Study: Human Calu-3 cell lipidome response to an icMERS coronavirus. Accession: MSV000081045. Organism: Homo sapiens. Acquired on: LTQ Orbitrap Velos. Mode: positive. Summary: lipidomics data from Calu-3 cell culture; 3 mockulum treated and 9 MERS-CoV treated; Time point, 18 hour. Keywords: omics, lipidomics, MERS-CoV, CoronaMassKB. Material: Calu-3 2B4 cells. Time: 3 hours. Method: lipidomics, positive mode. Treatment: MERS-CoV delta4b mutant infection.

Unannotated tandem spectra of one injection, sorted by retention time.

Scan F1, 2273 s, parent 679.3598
{"mzs": [291.2945,313.3500,321.2737,388.2948,395.4702,417.4152,423.4258,491.4344,559.5895,566.6207,577.3820,594.2017,619.0596,619.7939,622.0500,637.7896,638.4479,642.8785,643.7466,659.4482,661.3762,662.6272],
 "intensities": [14.8,9.1,10.6,10.0,3.8,6.1,15.7,20.1,14.3,11.3,11.9,23.6,14.2,12.9,10.9,6.8,12.8,27.0,11.2,10.9,65.1,100.0]}

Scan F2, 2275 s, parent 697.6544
{"mzs": [184.1135,295.1659,518.6760,534.7082,599.6227,600.6486,612.4565,613.4286,616.3720,621.5679,622.5048,637.4933,638.5645,639.6697,641.3357,642.2602,654.6977,655.5044,656.4338,679.4791,680.5901,681.4284],
 "intensities": [5.4,5.6,18.1,6.1,100.0,42.1,5.7,14.6,5.3,7.8,11.9,12.3,57.7,13.3,11.9,6.3,11.1,52.9,5.7,29.5,35.1,7.0]}

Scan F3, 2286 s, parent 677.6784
{"mzs": [184.0902,259.0204,321.3394,322.3856,323.3133,338.3233,339.3655,340.3389,341.1454,441.2361,561.8192,589.9161,590.5513,593.1244,615.7591,618.5499,619.5065,621.3209,634.1685,659.6083,660.5642,661.5560],
 "intensities": [4.3,4.1,4.4,7.5,2.7,56.9,100.0,63.5,2.5,4.5,2.6,2.5,2.8,3.3,2.7,3.3,3.0,3.3,2.7,12.4,6.1,8.2]}

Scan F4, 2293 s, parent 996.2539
{"mzs": [339.9759,594.3267,622.2816,640.2388,640.8666,979.1529],
 "intensities": [11.4,2.5,100.0,45.8,2.4,7.2]}

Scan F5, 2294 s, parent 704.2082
{"mzs": [184.0706,223.1335,299.1051,357.1911,371.2115,373.2344,429.2641,430.1997,431.1530,445.2199,446.3085,447.2337,618.7741,619.6108,645.6771,646.6419,661.3798,669.2798,685.8097,686.7001,687.6307,695.3505],
 "intensities": [100.0,10.0,9.3,12.4,15.6,15.9,20.7,15.4,15.9,19.9,13.6,33.2,11.1,12.6,18.9,22.8,13.3,53.5,21.3,25.4,17.5,23.6]}

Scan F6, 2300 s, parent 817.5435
{"mzs": [219.0985,479.2648,507.3126,575.6917,576.3221,631.3201,632.3249,632.9282,688.3265,799.6112],
 "intensities": [9.9,3.5,2.3,7.2,87.4,9.3,100.0,3.8,23.0,3.1]}

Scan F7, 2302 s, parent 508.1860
{"mzs": [237.0138,311.1161,314.3715,453.2205,459.1448,489.5225,490.4626,491.4162],
 "intensities": [34.2,3.1,10.9,10.7,100.0,3.4,5.3,7.3]}

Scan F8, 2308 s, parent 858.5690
{"mzs": [98.9450,145.8694,151.9834,171.9189,184.0730,206.8120,207.9987,218.9088,289.7309,434.1705,497.9532,626.9596,668.3889,674.6776,730.7218,771.4873],
 "intensities": [4.3,5.9,5.2,5.3,100.0,5.9,14.5,4.9,4.7,5.1,4.5,5.7,4.8,6.6,5.5,21.9]}

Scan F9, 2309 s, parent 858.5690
{"mzs": [184.0258,503.2816,504.3205,516.7016,534.6173,598.7559,659.8184,673.6807,711.4000,770.6480,771.6581,773.4714,782.5561,784.9432,797.9199,799.0463,799.7012,800.6215,814.5378,816.8075,840.5579,841.7927],
 "intensities": [33.9,11.8,13.2,14.4,8.5,17.2,61.1,100.0,8.8,11.9,88.9,30.1,18.0,8.7,8.5,23.5,9.2,8.2,14.6,17.5,61.3,18.9]}

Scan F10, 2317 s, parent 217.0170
{"mzs": [111.0135,114.0855,115.0070,119.0255,129.0416,133.0209,143.0056,147.0185,154.9300,157.0787,157.9531,161.1355,173.0166,175.1278,176.0949,188.9912,193.9547,199.0975,200.1363],
 "intensities": [7.8,5.2,11.6,10.6,2.9,4.6,2.2,7.9,51.9,100.0,6.1,6.5,64.7,7.5,36.6,4.2,3.5,78.0,7.6]}

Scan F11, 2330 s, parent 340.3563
{"mzs": [95.0388,150.1003,155.1686,157.1549,179.1484,200.1941,205.1408,206.9944,224.2804,242.2827,247.2133,249.0571,255.2101,256.2887,263.9882,270.3279,280.2600,281.2313,282.1051,283.2808,304.6779,322.2983],
 "intensities": [8.1,9.0,6.4,8.5,6.9,7.2,12.9,8.6,11.0,12.3,7.0,9.6,7.3,10.5,9.1,8.4,19.3,9.3,9.9,14.4,9.9,100.0]}

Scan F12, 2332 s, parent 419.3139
{"mzs": [85.0440,113.1151,127.0266,141.0079,148.9562,166.9723,261.0747,275.0366,289.0863,293.1053,307.1156,401.3069],
 "intensities": [28.9,3.5,84.8,4.7,13.3,2.0,6.5,100.0,6.4,50.7,2.5,2.6]}

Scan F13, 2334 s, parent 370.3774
{"mzs": [116.9678,159.0146,195.0359,268.9493,300.3266,310.9964,329.0065,352.3571,353.0435],
 "intensities": [11.8,2.2,100.0,6.4,2.1,7.1,7.7,15.2,4.4]}

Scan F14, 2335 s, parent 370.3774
{"mzs": [95.0288,195.0705,237.0472,244.3059,259.2500,282.3430,285.0508,289.1591,295.0273,296.3289,300.3327,310.3237,311.1954,313.3271,314.3499,324.2600,328.2139,329.1111,335.3693,352.3764,353.2079,355.0387],
 "intensities": [2.1,8.7,2.2,2.4,2.3,2.6,2.6,2.8,5.1,3.1,5.0,3.8,6.5,2.3,7.2,4.0,2.5,42.6,5.5,100.0,19.0,2.8]}

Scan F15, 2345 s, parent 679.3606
{"mzs": [184.0356,185.0955,359.2487,373.3049,382.6947,539.3792,559.4169,576.7581,594.0436,595.3323,597.4141,599.6369,603.1275,609.2706,612.9708,619.7078,621.6000,634.2869,635.4659,653.8026,661.4316,662.5023],
 "intensities": [10.5,10.7,13.0,11.7,11.9,10.7,12.2,11.7,22.8,11.5,14.6,9.7,9.7,10.3,16.3,43.3,27.5,21.8,17.7,13.6,100.0,91.9]}

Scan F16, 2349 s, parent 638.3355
{"mzs": [393.0866,394.0876,525.1823,526.1822,581.2413,582.2448],
 "intensities": [3.6,2.8,4.9,19.6,12.8,100.0]}

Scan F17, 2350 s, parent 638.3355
{"mzs": [326.3506,327.2695,581.4259,582.2689,620.5177,621.4297,630.0620],
 "intensities": [4.9,4.4,19.4,100.0,8.6,10.1,2.9]}

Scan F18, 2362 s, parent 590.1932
{"mzs": [309.2427,334.3140,335.3204,394.2480,396.3074,427.4177,437.7416,449.4622,492.7028,501.4390,505.2172,512.5265,518.2234,527.7062,529.5585,530.6641,531.6385,532.5739,554.0498,571.6420,572.4982,573.4583],
 "intensities": [4.0,5.7,4.3,4.2,6.2,5.1,4.2,7.6,6.1,4.3,9.9,5.3,7.2,3.8,8.1,4.8,13.2,7.3,5.1,34.7,51.0,100.0]}

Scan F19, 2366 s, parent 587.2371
{"mzs": [211.2611,212.1550,213.2114,340.1506,341.2080,342.0394,474.5696,527.4506,529.4742,542.9283,551.4722,567.9120,568.9886,570.1190],
 "intensities": [17.6,6.7,5.4,5.2,3.0,12.4,3.8,2.5,2.2,2.1,2.2,6.2,11.2,100.0]}

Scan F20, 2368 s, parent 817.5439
{"mzs": [184.0630,219.1087,313.2801,339.4112,381.2646,407.2419,433.2873,457.3241,459.2535,479.2499,481.2895,505.2453,507.3409,631.4998,632.5385,688.3868,744.3328,758.3116,773.5584,798.8814,799.6308,800.6412],
 "intensities": [4.8,3.9,3.4,5.7,5.3,9.5,29.2,3.1,29.4,55.0,12.8,100.0,7.7,3.2,20.9,43.0,24.7,3.7,3.5,3.1,27.1,19.1]}

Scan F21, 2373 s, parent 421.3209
{"mzs": [85.0610,86.1154,114.1344,127.0587,128.0657,129.1547,149.0627,150.0127,151.0525,155.0619,247.1843,274.1999,275.2378,276.1777,277.1423,294.2768,295.1855,321.2845,339.2766,377.3798,403.4224,404.4555],
 "intensities": [25.1,16.2,6.2,57.5,36.2,15.5,13.8,11.9,12.6,7.4,5.5,6.6,28.3,76.8,77.9,23.6,24.8,8.5,10.8,5.8,100.0,19.9]}

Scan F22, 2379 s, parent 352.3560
{"mzs": [114.0401,123.1308,125.1462,137.1118,151.1403,163.1067,170.1824,184.2250,198.1879,212.2064,221.2756,226.1665,240.2755,247.2698,254.1936,268.2830,282.2857,296.3019,310.3204,317.2757,334.2619,335.3357],
 "intensities": [2.9,5.0,3.5,3.5,2.9,2.8,3.5,4.1,3.2,6.8,2.8,8.5,8.4,2.8,5.1,8.0,8.8,9.3,3.2,49.8,14.9,100.0]}

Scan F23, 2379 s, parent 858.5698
{"mzs": [118.1161,128.1062,184.0730,204.0136,207.9996,261.9735,326.6945,333.2255,368.3736,437.6552,439.3456,690.6520,710.9614,718.9392,725.4973,758.6357,771.4821,808.1909,809.0973],
 "intensities": [4.6,5.5,100.0,4.7,10.9,4.4,4.8,4.7,4.9,5.1,4.8,4.6,4.8,4.4,5.9,5.5,19.7,4.4,4.8]}

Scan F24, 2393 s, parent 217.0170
{"mzs": [83.1158,103.0654,111.1307,114.0435,115.0591,123.0151,129.1412,147.1070,149.0138,155.1284,156.1175,157.1324,173.0986,174.0239,175.1973,175.9755,189.1569,198.2200,199.0887,199.8636],
 "intensities": [2.4,2.5,8.4,2.0,7.1,2.5,15.6,14.4,2.4,71.2,3.1,100.0,81.4,7.3,23.9,24.3,4.1,2.5,92.8,3.5]}

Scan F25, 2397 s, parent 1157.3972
{"mzs": [586.2480,614.6042,713.3297,767.8835,779.3463,783.3677,865.5333,872.7048,873.5864,887.3573,959.6862,987.9038,1011.9877,1017.5263,1059.2855,1072.6102,1081.5667,1097.7477,1101.6068,1115.1068,1116.3788,1140.0242],
 "intensities": [30.5,12.1,10.1,12.9,9.8,40.6,10.7,10.3,10.6,30.2,12.5,13.9,9.1,17.5,29.7,24.3,19.3,20.8,40.6,100.0,11.9,40.1]}

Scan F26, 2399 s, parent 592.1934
{"mzs": [310.3358,464.2605,480.3780,494.4932,502.7330,503.5605,504.3172,505.5145,507.3116,524.6982,529.2727,532.5344,533.6949,534.6270,536.4075,546.9850,548.1193,557.4518,573.5420,574.5934,575.5022,584.0649],
 "intensities": [9.6,8.6,9.4,9.0,11.9,10.3,12.9,36.7,9.1,12.5,10.8,32.5,26.7,66.1,10.8,11.2,11.3,13.7,54.5,100.0,62.2,17.9]}

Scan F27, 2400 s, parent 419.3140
{"mzs": [71.0707,85.0643,127.0446,148.9807,275.1072,293.1681],
 "intensities": [8.4,19.9,65.0,20.4,100.0,43.4]}

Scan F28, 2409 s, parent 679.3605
{"mzs": [184.0744,383.3207,425.4409,435.3446,476.3885,477.4530,533.5623,589.5543,597.6995,599.4278,601.8331,613.2484,618.2701,619.5123,620.4984,621.5667,623.5728,635.3784,643.6025,644.8011,661.5710,662.5977],
 "intensities": [11.6,10.8,10.5,7.5,9.8,6.5,12.9,6.8,7.8,8.9,11.8,7.4,11.5,32.4,8.6,41.0,17.3,6.4,8.7,8.3,100.0,44.2]}

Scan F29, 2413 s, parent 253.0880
{"mzs": [58.9768,123.1238,133.0415,135.1405,137.1688,137.9709,139.0848,169.0262,177.0023,178.1843,179.0392,193.0758,195.0065,196.1697,197.1087,207.1470,209.1459,211.0288,217.1656,234.1044,235.1062,236.1745],
 "intensities": [30.1,8.7,3.7,4.1,10.2,8.0,4.5,17.3,8.9,5.5,4.0,47.7,66.5,26.2,3.7,8.2,3.8,70.5,16.8,4.4,100.0,32.0]}

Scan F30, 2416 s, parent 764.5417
{"mzs": [184.0542,185.0568,401.4192,409.2013,435.2513,437.3150,463.2610,481.1736,570.3160,579.6435,623.5549,666.5103,667.4365,677.5583,678.9874,683.3280,704.3030,705.5187,706.7976,729.4330,746.6284,747.5468],
 "intensities": [16.5,8.6,9.3,68.7,58.3,34.5,66.5,7.9,14.2,29.4,100.0,18.9,13.1,7.8,12.1,18.5,9.9,16.2,21.7,8.4,76.0,21.8]}
